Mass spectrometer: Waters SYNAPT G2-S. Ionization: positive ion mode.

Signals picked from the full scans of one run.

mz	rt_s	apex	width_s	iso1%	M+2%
114.959	798	1.4e3	10	-	-
131.986	798	7.0e2	11	-	-
112.967	798	4.2e2	6	-	-
363.790	798	3.8e2	8	-	-
174.991	799	8.2e2	7	-	-
217.859	799	4.3e2	11	-	-
258.886	800	6.9e2	10	-	-
347.816	800	4.4e2	13	-	-
234.886	800	4.1e2	13	-	-
259.881	800	3.1e2	11	-	-
117.935	800	3.1e2	13	-	-
126.972	801	3.4e2	16	-	-
377.816	801	3.1e2	4	-	-
277.892	802	5.6e2	13	18	-
114.970	802	3.9e2	4	-	-
247.893	803	3.4e2	13	-	-
112.956	803	3.2e2	9	-	-
137.988	806	8.3e2	18	-	-
201.886	806	3.5e2	10	-	-
195.912	808	4.8e2	14	-	-
158.961	808	4.0e2	13	-	-
276.883	809	4.7e2	8	-	-
130.978	809	4.2e2	23	-	-
142.966	809	3.3e2	6	-	-
173.982	809	3.2e2	17	-	-
173.984	810	4.6e2	33	-	-
116.951	810	3.5e2	23	-	-
209.939	813	3.3e2	30	-	-
130.967	815	3.1e2	25	-	-
159.957	816	1.1e3	24	-	-
196.953	819	4.7e2	6	-	-
136.922	824	3.6e2	5	-	-
136.922	841	4.2e2	19	-	-
116.951	850	3.3e2	19	-	-
116.976	883	3.6e2	14	-	-
